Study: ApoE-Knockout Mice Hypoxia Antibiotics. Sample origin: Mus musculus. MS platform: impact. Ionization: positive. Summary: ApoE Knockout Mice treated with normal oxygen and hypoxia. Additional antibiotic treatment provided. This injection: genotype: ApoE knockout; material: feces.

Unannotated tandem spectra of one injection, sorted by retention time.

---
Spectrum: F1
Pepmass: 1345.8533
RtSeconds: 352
masses: [126.0561, 138.0519, 144.0667, 186.0758, 204.0875, 205.0883, 366.1389, 367.1422, 656.6180, 828.5562]
heights: [112, 89, 93, 198, 915, 98, 1000, 235, 85, 77]

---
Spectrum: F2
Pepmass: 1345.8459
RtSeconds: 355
masses: [126.0533, 140.0740, 168.0654, 186.0768, 187.0819, 204.0873, 366.1399, 367.1418, 656.6194, 829.5541]
heights: [59, 84, 104, 289, 81, 585, 1000, 289, 79, 61]

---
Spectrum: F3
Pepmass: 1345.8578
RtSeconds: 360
masses: [144.0688, 168.0619, 184.0753, 186.0773, 187.0816, 204.0867, 366.1413, 367.1417, 368.1445, 656.6193]
heights: [92, 57, 83, 343, 65, 766, 1000, 170, 71, 81]

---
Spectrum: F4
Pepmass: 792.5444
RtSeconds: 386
masses: [146.9806, 184.0735, 185.0746, 267.2736, 651.5287, 652.5328, 653.5276, 733.4819, 789.5422, 792.5528]
heights: [179, 1000, 95, 62, 191, 57, 61, 51, 60, 53]

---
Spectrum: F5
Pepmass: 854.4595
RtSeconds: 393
masses: [102.0898, 146.9867, 184.0727, 303.9863, 305.9805, 306.9808, 501.3111, 575.5220, 671.4598, 854.4553]
heights: [108, 100, 266, 156, 1000, 249, 110, 96, 110, 330]

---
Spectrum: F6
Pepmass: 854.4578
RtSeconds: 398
masses: [104.1044, 184.0761, 270.1859, 286.0047, 305.9803, 306.9819, 307.9916, 549.4863, 752.4913, 854.4647]
heights: [232, 148, 146, 143, 1000, 219, 138, 143, 133, 258]

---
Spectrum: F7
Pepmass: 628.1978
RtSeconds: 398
masses: [223.0638, 225.0438, 285.0103, 299.0621, 303.0212, 355.0681, 356.0704, 357.0677, 359.0278, 373.0854]
heights: [825, 419, 554, 612, 218, 1000, 301, 185, 301, 182]

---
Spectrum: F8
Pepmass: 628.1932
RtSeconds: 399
masses: [167.0568, 223.0651, 224.0665, 225.0448, 285.0084, 299.0603, 355.0683, 356.0708, 357.0700, 359.0270]
heights: [244, 633, 216, 495, 451, 602, 1000, 292, 218, 311]

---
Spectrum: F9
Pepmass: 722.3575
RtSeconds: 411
masses: [109.0899, 167.1088, 184.0735, 265.1068, 474.1574, 532.0794, 554.4735, 582.2824, 605.8847, 722.3641]
heights: [72, 70, 1000, 76, 98, 133, 87, 70, 70, 241]

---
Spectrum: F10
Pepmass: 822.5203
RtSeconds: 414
masses: [82.0763, 146.9831, 184.0744, 292.2994, 571.4724, 695.4617, 696.4580, 754.5309, 755.5457, 756.5391]
heights: [129, 349, 1000, 134, 131, 327, 142, 295, 209, 115]

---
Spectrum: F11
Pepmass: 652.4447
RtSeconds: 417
masses: [95.0861, 188.1059, 218.1547, 219.1553, 266.2851, 284.2939, 435.3012, 436.3004, 437.3053, 638.4360]
heights: [70, 60, 953, 280, 60, 60, 1000, 273, 102, 82]

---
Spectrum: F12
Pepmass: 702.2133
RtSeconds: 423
masses: [184.0751, 223.0645, 225.0440, 285.0112, 299.0620, 355.0703, 356.0694, 357.0690, 359.0280, 429.0879]
heights: [220, 468, 273, 248, 606, 1000, 360, 198, 477, 194]

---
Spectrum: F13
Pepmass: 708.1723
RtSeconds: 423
masses: [184.0750, 185.0774, 223.0641, 300.0701, 355.0681, 357.0683, 358.0635, 359.0382, 361.0273, 708.1675]
heights: [1000, 101, 76, 62, 82, 105, 85, 60, 85, 168]

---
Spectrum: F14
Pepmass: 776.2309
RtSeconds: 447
masses: [167.0554, 223.0651, 285.0088, 299.0611, 355.0706, 356.0685, 357.0704, 359.0295, 371.0964, 429.0853]
heights: [192, 264, 227, 317, 1000, 260, 185, 471, 221, 175]

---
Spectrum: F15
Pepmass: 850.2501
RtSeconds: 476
masses: [167.0566, 223.0644, 299.0623, 355.0692, 356.0715, 357.0685, 359.0299, 371.0991, 373.0836, 429.0897]
heights: [275, 340, 519, 1000, 416, 240, 275, 340, 214, 252]

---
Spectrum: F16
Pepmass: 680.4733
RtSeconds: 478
masses: [184.0727, 282.2782, 439.1999, 495.2650, 496.2631, 551.3286, 552.3290, 607.3871, 608.3880, 663.4569]
heights: [223, 302, 185, 1000, 404, 665, 406, 548, 221, 223]
